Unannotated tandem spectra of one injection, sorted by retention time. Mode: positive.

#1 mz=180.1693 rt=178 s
Product m/z | INTENSITY %
:-: | :-:
101.0958 | 4
107.0697 | 68
113.0364 | 8
119.0547 | 8
126.0422 | 6
127.0096 | 4
128.0568 | 11
131.0401 | 4
153.0660 | 7
154.0746 | 34
163.0277 | 6
163.1329 | 100
164.1346 | 14
175.0614 | 4

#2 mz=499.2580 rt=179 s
Product m/z | INTENSITY %
:-: | :-:
145.0708 | 7
185.1139 | 12
190.0442 | 7
219.9533 | 7
293.1208 | 7
336.1115 | 7
336.6719 | 7
337.0270 | 7
337.1045 | 100
338.0717 | 7
338.1093 | 25
339.0851 | 7
354.0107 | 7
356.2062 | 7

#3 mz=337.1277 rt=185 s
Product m/z | INTENSITY %
:-: | :-:
163.0704 | 80
185.1089 | 64
217.1082 | 88
218.0584 | 80
239.1028 | 76
256.0588 | 80
263.0122 | 80
279.0353 | 100
305.0267 | 88

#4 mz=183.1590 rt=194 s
Product m/z | INTENSITY %
:-: | :-:
97.9709 | 7
97.9925 | 7
99.9665 | 8
113.9627 | 7
116.9482 | 8
119.0843 | 6
123.0414 | 6
156.1376 | 100
157.1414 | 17
160.9826 | 7
163.1170 | 7
165.0950 | 8
169.0784 | 6
181.0696 | 6

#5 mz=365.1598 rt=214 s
Product m/z | INTENSITY %
:-: | :-:
111.0790 | 66
175.1372 | 66
205.1298 | 66
243.0989 | 55
280.9316 | 100
304.9297 | 66

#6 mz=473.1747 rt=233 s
Product m/z | INTENSITY %
:-: | :-:
102.9282 | 6
117.0021 | 15
160.9940 | 20
179.0035 | 19
179.9986 | 6
197.0130 | 21
215.0215 | 19
279.0527 | 26
282.1461 | 7
291.1466 | 7
297.0630 | 100
298.0703 | 8
306.0870 | 6
326.9819 | 7

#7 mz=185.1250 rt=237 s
Product m/z | INTENSITY %
:-: | :-:
97.9671 | 33
99.0583 | 33
99.9706 | 52
102.9464 | 35
127.0934 | 67
137.0922 | 33
143.9523 | 33
144.9224 | 33
145.1070 | 43
153.9602 | 68
156.1364 | 32
163.1156 | 100
165.0467 | 38
181.1207 | 51

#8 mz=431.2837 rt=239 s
Product m/z | INTENSITY %
:-: | :-:
105.0338 | 5
227.1245 | 100
228.1290 | 12
229.1296 | 8
237.1091 | 19
238.1143 | 7
246.0454 | 6
279.0689 | 6

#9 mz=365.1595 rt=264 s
Product m/z | INTENSITY %
:-: | :-:
183.0674 | 67
219.0935 | 61
243.0948 | 70
244.1002 | 67
310.0270 | 64
320.1481 | 67
327.1848 | 48
342.1126 | 82
345.2011 | 97
363.2081 | 100

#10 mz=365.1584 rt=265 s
Product m/z | INTENSITY %
:-: | :-:
129.0929 | 45
183.0847 | 43
243.0979 | 71
345.1937 | 39
363.2084 | 100

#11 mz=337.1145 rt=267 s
Product m/z | INTENSITY %
:-: | :-:
155.1094 | 36
237.9578 | 47
242.1100 | 38
251.0698 | 45
255.0389 | 38
277.0929 | 44
279.0556 | 40
297.0589 | 36
312.0499 | 36
335.2188 | 100

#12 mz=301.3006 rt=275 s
Product m/z | INTENSITY %
:-: | :-:
106.0375 | 7
150.0190 | 6
237.1031 | 6
239.0818 | 6
240.2312 | 100
241.2325 | 10
258.2578 | 6
260.1222 | 7
264.2362 | 8
276.2597 | 5
278.1299 | 7

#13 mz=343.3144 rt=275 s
Product m/z | INTENSITY %
:-: | :-:
105.0313 | 3
163.0746 | 10
240.2320 | 100
241.2351 | 16

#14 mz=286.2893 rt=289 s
Product m/z | INTENSITY %
:-: | :-:
106.0825 | 16
121.0975 | 17
166.9293 | 15
205.1754 | 16
226.2517 | 15
251.2051 | 19
268.2649 | 100
284.1901 | 16

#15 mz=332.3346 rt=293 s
Product m/z | INTENSITY %
:-: | :-:
102.0909 | 39
105.0314 | 29
149.0598 | 100
150.0652 | 31
222.0756 | 39
226.2489 | 35
245.0048 | 32
270.2776 | 82
271.2845 | 52
288.9999 | 35

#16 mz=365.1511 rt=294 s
Product m/z | INTENSITY %
:-: | :-:
138.0600 | 100
243.0993 | 74
308.7994 | 83
343.8766 | 87

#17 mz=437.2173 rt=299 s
Product m/z | INTENSITY %
:-: | :-:
105.0712 | 100
272.0621 | 89
375.1570 | 74
377.1467 | 74
391.1037 | 74
393.9437 | 70
395.4288 | 96
398.2487 | 74

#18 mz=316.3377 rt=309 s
Product m/z | INTENSITY %
:-: | :-:
93.0690 | 22
105.0337 | 40
144.0430 | 21
149.0609 | 100
150.0623 | 38
167.1427 | 22
212.8845 | 26
223.0960 | 23
250.0093 | 22
250.9344 | 21

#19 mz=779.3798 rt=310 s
Product m/z | INTENSITY %
:-: | :-:
363.1898 | 7
365.1377 | 11
396.2283 | 5
437.1953 | 100
438.1951 | 19
439.1995 | 9
519.3566 | 7
746.0452 | 6

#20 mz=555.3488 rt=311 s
Product m/z | INTENSITY %
:-: | :-:
107.0883 | 8
112.0867 | 17
120.0933 | 7
124.0847 | 8
133.0670 | 7
141.1130 | 100
142.1203 | 13
262.0269 | 7
376.0691 | 7
424.0446 | 7
456.2414 | 20
457.2438 | 16
458.2354 | 12
485.2614 | 11

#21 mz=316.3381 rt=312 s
Product m/z | INTENSITY %
:-: | :-:
105.0329 | 55
106.0457 | 27
149.0591 | 100

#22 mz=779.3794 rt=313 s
Product m/z | INTENSITY %
:-: | :-:
143.0046 | 5
230.0448 | 6
264.8927 | 5
277.0667 | 5
305.0934 | 5
349.1890 | 5
365.1324 | 10
366.1482 | 5
437.1942 | 100
438.1988 | 37
439.2084 | 6
495.1649 | 5
627.5187 | 7
735.8118 | 5

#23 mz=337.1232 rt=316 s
Product m/z | INTENSITY %
:-: | :-:
105.0306 | 71
106.0375 | 89
109.1009 | 86
109.9735 | 75
133.9815 | 71
138.9702 | 79
177.1653 | 100
247.0663 | 71
299.1013 | 75

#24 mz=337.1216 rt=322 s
Product m/z | INTENSITY %
:-: | :-:
78.0267 | 80
147.0820 | 84
156.1337 | 76
226.9042 | 88
242.0882 | 76
251.1579 | 84
258.8439 | 76
275.9720 | 76
276.2264 | 100
279.1485 | 84
314.0531 | 80
335.1391 | 96
335.1646 | 96
335.2015 | 88

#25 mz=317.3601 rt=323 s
Product m/z | INTENSITY %
:-: | :-:
105.0347 | 43
113.0575 | 26
149.0596 | 100
149.0901 | 23
159.9678 | 22
243.8981 | 26
253.2007 | 25
263.1641 | 22
265.1384 | 22
280.2657 | 25
286.9924 | 25
287.1237 | 24
290.9364 | 25

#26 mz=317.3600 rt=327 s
Product m/z | INTENSITY %
:-: | :-:
101.9463 | 15
149.0590 | 100
150.0600 | 50
153.0217 | 16
159.9704 | 20
160.9829 | 18
212.0832 | 20
228.9243 | 15
233.0731 | 15
282.1696 | 15
298.3186 | 19

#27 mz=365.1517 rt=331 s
Product m/z | INTENSITY %
:-: | :-:
111.1168 | 58
243.1027 | 100
277.9408 | 53
323.1603 | 53
326.0157 | 53

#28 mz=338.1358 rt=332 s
Product m/z | INTENSITY %
:-: | :-:
97.9660 | 43
147.9659 | 54
151.1045 | 78
212.0834 | 100
235.1537 | 57
249.1694 | 70
277.8844 | 54
303.0546 | 59

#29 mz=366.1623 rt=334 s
Product m/z | INTENSITY %
:-: | :-:
127.1484 | 92
210.9682 | 96
267.1621 | 88
273.9773 | 100
287.2987 | 79
364.2146 | 54

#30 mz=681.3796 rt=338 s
Product m/z | INTENSITY %
:-: | :-:
105.0712 | 20
133.0647 | 37
134.0696 | 24
135.0806 | 64
173.0958 | 78
189.0962 | 25
191.1071 | 100
192.1103 | 33
247.1342 | 24
248.1379 | 19
323.1628 | 21
337.1063 | 24
365.1330 | 33
663.3260 | 36

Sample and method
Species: Homo sapiens
Instrument: maXis
Preparation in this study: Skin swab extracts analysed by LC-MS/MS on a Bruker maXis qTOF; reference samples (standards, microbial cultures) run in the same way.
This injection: material: skin swab
Dataset: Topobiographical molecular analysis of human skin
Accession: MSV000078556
